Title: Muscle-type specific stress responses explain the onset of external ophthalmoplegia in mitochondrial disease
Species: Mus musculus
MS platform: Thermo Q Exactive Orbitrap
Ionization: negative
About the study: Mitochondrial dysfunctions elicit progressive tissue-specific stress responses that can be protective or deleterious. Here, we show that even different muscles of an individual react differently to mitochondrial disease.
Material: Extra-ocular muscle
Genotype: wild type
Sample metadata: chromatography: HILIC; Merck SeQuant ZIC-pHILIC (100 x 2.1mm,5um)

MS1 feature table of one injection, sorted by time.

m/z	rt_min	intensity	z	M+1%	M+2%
73.030	4.11	8.1e5	-	-	-
135.074	4.11	7.3e5	-	-	-
145.051	4.11	6.7e5	-	-	-
273.171	4.11	5.8e5	-	-	-
180.034	4.11	5.8e5	-	-	-
202.109	4.11	4.1e5	-	-	-
75.045	4.11	3.8e5	-	-	-
187.109	4.11	2.9e5	-	-	-
141.092	4.11	2.2e5	-	-	-
173.046	4.12	6.7e5	-	-	-
187.061	4.12	4.1e5	-	-	-
133.992	4.12	3.8e5	-	-	-
137.036	4.14	4.6e5	-	-	-
133.014	4.14	1.9e5	-	-	-
229.145	4.16	2.0e6	-	-	-
175.072	4.16	1.9e6	-	-	-
114.069	4.16	1.9e6	-	-	-
58.030	4.16	3.3e5	-	-	-
138.056	4.16	2.6e5	-	-	-
114.570	4.16	2.4e5	-	-	-
221.030	4.16	2.3e5	-	-	-
192.034	4.18	4.6e5	-	-	-
117.020	4.18	2.2e5	-	-	-
169.098	4.18	1.6e5	-	-	-
61.005	4.20	5.3e6	-	-	-
151.051	4.20	4.4e5	-	-	-
61.018	4.24	1.9e5	-	-	-
275.088	4.24	1.5e5	-	-	-
165.041	4.26	1.3e5	-	-	-
197.058	4.28	3.1e6	1	9	-
103.040	4.28	1.4e6	-	-	-
172.098	4.28	3.9e5	-	-	-
113.036	4.28	1.9e5	-	-	-
115.040	4.30	3.0e6	1	9	-
416.169	4.30	2.3e5	-	-	-
255.240	4.30	2.1e5	-	-	-
72.009	4.30	2.1e5	-	-	-
159.030	4.30	1.8e5	-	-	-
145.051	4.32	8.4e5	-	-	-
102.056	4.32	2.7e5	-	-	-
71.050	4.32	1.7e5	-	-	-
119.072	4.38	3.4e6	1	9	-
241.217	4.38	2.3e5	-	-	-
297.244	4.38	2.0e5	-	-	-
212.002	4.40	1.3e6	-	-	-
353.146	4.40	5.8e5	-	-	-
129.092	4.42	2.1e5	-	-	-
325.108	4.44	3.5e5	-	-	-
59.997	4.44	3.2e5	-	-	-
205.160	4.44	1.6e5	-	-	-
187.061	4.45	3.1e5	-	-	-
143.035	4.49	4.0e5	-	-	-
99.046	4.51	8.2e5	-	-	-
57.975	4.51	3.9e5	-	-	-
136.082	4.51	1.7e5	-	-	-
199.171	4.53	2.5e5	-	-	-
60.981	4.55	3.0e6	-	-	-
87.009	4.57	4.1e6	-	-	-
62.013	4.57	2.8e5	-	-	-
61.006	4.59	5.4e6	-	-	-
133.051	4.59	2.3e5	-	-	-
171.103	4.61	1.9e5	-	-	-
131.071	4.65	5.8e5	-	-	-
102.056	4.65	2.2e5	-	-	-
437.214	4.67	6.6e5	-	-	-
281.099	4.67	4.3e5	-	-	-
309.113	4.67	3.6e5	-	-	-
72.009	4.67	2.3e5	-	-	-
73.030	4.69	8.7e5	-	-	-
213.078	4.69	2.9e5	-	-	-
166.018	4.69	1.7e5	-	-	-
61.005	4.73	3.2e6	-	-	-
91.649	4.73	1.7e5	-	-	-
330.087	4.77	8.3e5	-	-	-
88.041	4.77	6.0e5	-	-	-
110.976	4.79	1.6e6	-	-	-
61.006	4.81	2.6e6	-	-	-
143.902	4.81	7.7e5	-	-	-
86.025	4.85	3.8e5	-	-	-
130.051	4.85	3.4e5	-	-	-
166.018	4.86	4.3e5	-	-	-
180.034	4.86	2.2e5	-	-	-
297.244	4.88	1.5e5	-	-	-
189.004	4.90	3.0e5	-	-	-
111.020	4.92	2.1e6	-	-	-
72.009	4.92	1.8e5	-	-	-
159.066	4.94	1.8e5	-	-	-
117.020	4.96	3.5e5	-	-	-
215.129	4.98	6.5e5	-	-	-
129.092	4.98	2.6e5	-	-	-
134.047	5.00	5.7e6	-	-	-
107.061	5.00	3.5e5	-	-	-
157.087	5.00	1.7e5	-	-	-
171.139	5.00	1.6e5	-	-	-
61.006	5.02	3.2e6	-	-	-
60.997	5.02	1.6e6	-	-	-
213.079	5.02	2.2e5	-	-	-
166.018	5.04	2.5e6	-	-	-
223.119	5.04	5.6e5	-	-	-
71.014	5.06	2.6e5	-	-	-
